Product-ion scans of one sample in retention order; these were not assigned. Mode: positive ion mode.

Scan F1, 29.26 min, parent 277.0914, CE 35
127.030 42
155.087 6
187.172 6
200.986 8
229.146 5
230.932 100
232.274 5
235.128 90
246.061 20
259.260 59

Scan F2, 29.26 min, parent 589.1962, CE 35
413.016 100
427.735 27
475.297 31
509.904 52
523.844 26
526.684 25
529.719 27
571.470 29
572.377 64
581.740 38

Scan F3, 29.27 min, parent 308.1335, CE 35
99.989 6
109.936 4
128.023 8
145.974 100
178.963 3

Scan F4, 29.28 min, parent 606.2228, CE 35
233.108 51
242.128 42
395.435 64
396.255 47
443.302 100
444.256 37
526.324 45
587.313 61
588.384 86
596.595 62

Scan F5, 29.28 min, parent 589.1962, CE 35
357.280 18
361.318 32
376.999 21
413.071 84
414.259 37
442.896 22
502.152 32
540.731 20
572.148 100
573.623 25

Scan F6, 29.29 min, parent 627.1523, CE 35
333.228 9
382.296 6
464.200 7
471.385 24
479.463 8
497.096 16
539.114 100
605.697 9
608.533 7
609.378 18

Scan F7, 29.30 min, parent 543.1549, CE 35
317.159 100
362.215 6
363.147 5
367.405 10
380.295 35
381.222 15
409.188 14
486.819 5
524.511 13
525.313 9

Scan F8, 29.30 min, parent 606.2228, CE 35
284.263 51
396.153 64
453.084 38
526.351 61
538.883 41
558.141 56
570.036 51
588.391 91
589.188 100
591.775 39

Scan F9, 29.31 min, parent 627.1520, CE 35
332.039 8
333.145 15
400.225 9
412.919 8
464.307 8
471.337 44
497.283 11
539.218 100
583.054 9
609.351 21

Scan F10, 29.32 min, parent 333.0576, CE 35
170.943 100
184.826 29
261.116 38
279.131 14
287.219 11
288.309 11
289.133 58
303.185 18
314.308 13
315.166 80

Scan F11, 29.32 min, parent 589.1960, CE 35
407.784 30
413.289 77
414.386 71
458.512 39
504.105 27
506.552 27
545.273 36
571.673 62
572.540 100
573.455 29

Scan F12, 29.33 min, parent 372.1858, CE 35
115.005 9
192.933 7
222.983 20
257.939 9
258.883 45
294.275 18
295.026 100
353.192 13
354.136 40
354.869 61

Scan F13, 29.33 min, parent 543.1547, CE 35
317.116 100
327.243 4
367.192 4
380.223 24
381.252 11
409.215 24
499.181 4
510.652 3
521.530 5
525.228 8

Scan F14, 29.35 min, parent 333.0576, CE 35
171.026 100
185.090 24
253.152 9
259.028 11
260.846 38
273.296 12
287.229 10
289.182 33
315.201 63
324.379 27

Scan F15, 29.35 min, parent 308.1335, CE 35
100.058 6
110.011 4
128.052 8
146.006 100
179.010 4
290.213 3

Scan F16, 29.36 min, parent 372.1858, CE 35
114.980 7
133.029 5
192.893 7
222.806 18
294.867 100
309.138 7
336.252 6
353.389 18
354.239 43
354.990 41

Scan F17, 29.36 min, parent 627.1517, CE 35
400.081 18
424.084 21
447.245 14
455.834 12
464.257 33
465.361 12
471.349 59
539.160 100
609.242 31
616.145 14

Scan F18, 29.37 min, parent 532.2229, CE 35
299.152 21
316.948 27
335.014 63
352.026 29
352.931 100
356.371 11
459.339 15
488.381 35
500.530 12
514.180 20

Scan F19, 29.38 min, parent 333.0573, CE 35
171.060 100
185.136 13
243.180 15
260.314 7
261.194 19
286.135 19
287.172 9
289.052 17
314.223 39
315.227 39

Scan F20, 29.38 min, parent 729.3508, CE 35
216.833 22
287.047 30
364.932 49
373.368 25
419.273 36
435.344 36
567.065 23
582.518 28
696.209 100
710.942 50

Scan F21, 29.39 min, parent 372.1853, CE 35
222.987 15
258.061 8
258.819 29
294.831 100
309.070 13
336.719 8
353.012 10
354.273 50
355.065 37
362.947 7

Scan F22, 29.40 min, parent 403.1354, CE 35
240.132 44
241.120 29
329.299 46
341.309 24
358.269 34
359.277 47
364.909 20
384.399 54
385.302 100
394.662 38

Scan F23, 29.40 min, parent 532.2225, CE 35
191.106 8
298.969 40
316.956 27
334.154 11
335.073 51
352.177 15
352.940 100
459.459 23
488.337 25
514.398 11

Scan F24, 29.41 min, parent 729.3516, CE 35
365.035 100
401.287 55
418.877 45
420.175 33
424.954 35
566.835 64
690.136 32
693.147 34
711.247 71
720.882 28

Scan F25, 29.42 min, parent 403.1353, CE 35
240.053 31
280.938 21
340.382 20
357.281 34
359.025 76
366.695 22
384.193 45
385.239 100
394.484 19
396.379 20

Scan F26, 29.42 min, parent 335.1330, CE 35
137.026 15
154.996 20
172.916 74
190.974 14
281.172 7
288.342 6
289.102 13
299.200 11
312.027 7
317.064 100

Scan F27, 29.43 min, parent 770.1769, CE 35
308.118 4
554.311 5
566.185 31
572.275 2
623.275 2
641.238 100
695.316 17
752.216 12

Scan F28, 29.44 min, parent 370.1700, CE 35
191.056 15
206.044 4
207.092 5
298.259 4
299.108 23
317.079 18
334.091 12
335.039 100
352.104 31
352.987 62

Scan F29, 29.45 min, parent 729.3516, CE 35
287.068 64
365.123 70
396.437 53
418.941 54
435.422 47
502.346 35
544.626 35
549.740 36
567.172 100
711.204 34

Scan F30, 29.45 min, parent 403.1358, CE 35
240.228 25
282.939 23
331.382 25
340.321 73
343.217 30
357.105 52
359.219 52
384.287 50
385.210 100
393.973 22

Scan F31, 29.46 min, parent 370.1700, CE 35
172.896 5
190.998 9
206.181 4
233.023 4
298.996 29
317.134 20
334.959 100
351.428 9
352.293 16
352.993 68

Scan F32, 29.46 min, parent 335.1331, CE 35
126.946 6
137.083 18
155.063 25
172.865 77
191.029 16
280.943 8
289.110 24
299.154 13
316.993 100
318.305 8

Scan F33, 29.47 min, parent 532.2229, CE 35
298.996 25
317.151 29
335.111 74
352.240 28
352.982 100
438.273 30
459.335 26
488.477 67
496.591 25
514.355 39

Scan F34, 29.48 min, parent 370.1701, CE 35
191.109 9
208.066 6
281.005 5
298.992 38
317.161 25
324.333 5
334.215 29
335.083 100
351.272 9
353.157 46

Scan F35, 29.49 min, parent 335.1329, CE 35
126.945 12
137.043 16
154.966 34
172.887 96
191.085 28
289.131 24
299.144 27
316.245 18
317.061 100
325.995 10

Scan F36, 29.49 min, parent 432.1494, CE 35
138.119 27
180.060 8
270.131 21
282.066 18
284.195 15
295.090 27
300.082 100
323.246 9
413.455 28
414.272 20

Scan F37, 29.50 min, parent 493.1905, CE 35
306.242 14
317.162 16
331.161 60
359.795 13
449.105 24
453.226 19
456.514 20
474.258 42
475.232 100
476.274 18

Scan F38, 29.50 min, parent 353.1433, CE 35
191.106 17
271.773 10
289.229 9
316.756 10
317.359 13
334.265 21
335.115 100
336.040 14
336.763 11
343.960 13

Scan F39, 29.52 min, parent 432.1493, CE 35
137.973 35
246.126 13
270.155 24
282.018 12
284.144 23
295.093 15
300.060 100
323.164 11
413.335 31
414.264 31

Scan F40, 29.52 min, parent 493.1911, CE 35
331.200 100
345.285 23
361.218 20
418.048 28
435.262 18
438.082 19
439.264 21
447.321 34
474.670 35
475.445 88

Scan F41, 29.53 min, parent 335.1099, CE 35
126.930 6
137.101 11
155.016 24
173.039 59
190.943 19
281.143 5
289.165 31
299.238 23
317.060 100
326.013 12

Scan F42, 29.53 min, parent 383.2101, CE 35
166.996 19
168.031 30
252.052 24
310.346 11
312.085 22
346.277 57
347.232 30
347.862 17
364.305 100
365.368 65

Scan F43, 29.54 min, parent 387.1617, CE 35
245.022 100
268.038 4
369.239 6

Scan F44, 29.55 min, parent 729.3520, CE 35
365.896 35
380.999 27
419.190 70
420.169 100
567.180 49
568.123 56
588.109 33
592.019 29
610.316 37
720.614 46

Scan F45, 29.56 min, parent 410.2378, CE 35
121.049 17
139.140 13
166.962 100
172.884 16
190.844 14
213.142 35
310.283 27
311.205 56
329.057 15
392.193 22

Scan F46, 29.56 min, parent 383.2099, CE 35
166.971 40
168.106 57
310.288 27
328.263 55
329.834 73
346.263 68
347.243 49
364.347 100
365.150 71
373.779 36

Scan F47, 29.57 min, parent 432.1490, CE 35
138.055 34
245.917 14
270.153 24
282.108 14
284.183 26
295.070 18
300.051 100
323.279 15
413.241 47
414.301 38

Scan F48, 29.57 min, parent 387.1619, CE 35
245.043 100
268.127 5
369.164 5
378.038 2

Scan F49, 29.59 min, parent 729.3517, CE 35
365.110 30
366.216 16
419.223 66
420.094 100
557.567 19
567.215 74
568.230 95
711.824 18
712.511 16
721.516 23

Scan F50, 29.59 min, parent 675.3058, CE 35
321.001 18
351.010 22
364.781 62
513.121 100
533.229 28
587.434 25
629.276 26
642.617 65
657.347 67
661.456 41

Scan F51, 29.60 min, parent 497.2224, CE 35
167.130 35
281.155 22
321.177 37
335.186 73
379.230 21
453.146 29
464.714 29
479.282 100
480.135 26
487.694 31

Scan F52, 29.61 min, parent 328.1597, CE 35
102.918 6
148.876 55
166.125 4
229.107 3
231.268 2
309.372 7
310.328 59
310.960 100
319.197 4
319.841 5

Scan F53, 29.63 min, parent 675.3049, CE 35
321.146 22
358.389 22
364.965 64
512.993 100
521.665 19
527.045 56
596.960 20
622.155 20
642.987 27
657.306 55

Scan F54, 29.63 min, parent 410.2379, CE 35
121.094 17
139.082 13
166.959 100
173.012 17
190.870 10
213.119 21
293.014 9
311.165 58
328.983 13
392.023 15

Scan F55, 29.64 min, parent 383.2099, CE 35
167.052 49
168.068 85
312.161 31
328.772 31
329.988 42
346.425 54
347.372 65
348.065 16
364.215 100
365.310 97

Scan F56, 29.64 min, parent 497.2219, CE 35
167.117 47
321.258 36
335.212 99
364.143 55
389.441 35
410.448 43
478.650 100
479.317 58
485.796 52
488.798 44

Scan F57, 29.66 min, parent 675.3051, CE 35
321.249 34
365.011 65
513.173 100
525.921 22
615.295 37
631.123 45
642.936 18
656.539 31
657.573 52
663.145 65

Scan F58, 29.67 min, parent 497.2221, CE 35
167.134 28
281.148 22
324.321 17
335.154 57
365.190 48
367.270 27
418.225 20
464.459 18
479.347 100
488.127 31

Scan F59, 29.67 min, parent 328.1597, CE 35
103.002 6
149.025 33
166.136 4
309.774 14
310.688 100
319.002 5

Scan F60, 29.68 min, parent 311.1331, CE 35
121.049 20
139.044 70
149.161 44
167.119 100
229.032 11
233.132 12
245.121 12
246.931 11
275.148 11
293.158 60

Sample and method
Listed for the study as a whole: Petroselinum crispum, blank sample
MS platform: LTQ-FT (Thermo Fisher Scientific)
Sample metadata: cultivar: Paramount; treatment: cultivation shelf grown; tissue: shoot
Study: LC-MS analysis of parsley
Repository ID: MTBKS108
